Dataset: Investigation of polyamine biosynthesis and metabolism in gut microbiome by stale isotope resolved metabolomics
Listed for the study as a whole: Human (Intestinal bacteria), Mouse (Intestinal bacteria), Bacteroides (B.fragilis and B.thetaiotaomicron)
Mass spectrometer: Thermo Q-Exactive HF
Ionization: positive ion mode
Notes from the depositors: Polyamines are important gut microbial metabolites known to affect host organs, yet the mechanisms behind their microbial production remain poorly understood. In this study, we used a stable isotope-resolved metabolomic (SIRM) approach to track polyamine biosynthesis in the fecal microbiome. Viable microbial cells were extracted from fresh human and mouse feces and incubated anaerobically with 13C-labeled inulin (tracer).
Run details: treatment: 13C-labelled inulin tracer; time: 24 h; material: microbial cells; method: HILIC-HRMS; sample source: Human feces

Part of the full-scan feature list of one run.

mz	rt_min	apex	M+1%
583.242	7.28	2.5e5	-
264.210	7.28	3.5e5	-
284.099	7.29	2.1e6	-
152.057	7.29	1.2e6	6
166.057	7.29	4.2e5	-
160.144	7.29	2.1e5	-
80.050	7.30	1.7e6	-
118.086	7.32	1.3e6	-
582.239	7.32	8.5e5	-
402.245	7.32	2.6e5	-
318.221	7.32	2.4e5	-
285.102	7.32	2.3e5	-
319.225	7.32	2.1e5	-
80.050	7.33	2.2e6	-
221.102	7.33	6.7e5	-
134.060	7.33	2.6e5	-
166.059	7.34	2.9e5	-
191.111	7.35	2.3e5	-
123.044	7.35	1.3e6	-
401.165	7.35	3.9e5	19
180.069	7.35	2.6e5	-
203.102	7.35	2.4e5	-
130.050	7.36	2.1e6	-
317.218	7.36	1.5e6	-
160.126	7.36	1.0e6	-
134.081	7.36	8.5e5	-
419.195	7.36	7.9e5	-
147.044	7.36	7.8e5	-
146.027	7.36	5.7e5	-
290.209	7.36	5.2e5	-
194.044	7.36	4.8e5	-
306.159	7.36	3.9e5	-
177.087	7.36	3.7e5	-
263.069	7.36	3.5e5	-
144.065	7.36	3.1e5	-
282.119	7.36	3.0e5	-
278.153	7.36	2.7e5	-
175.071	7.36	2.7e5	-
137.060	7.36	2.5e5	-
132.057	7.36	2.2e5	-
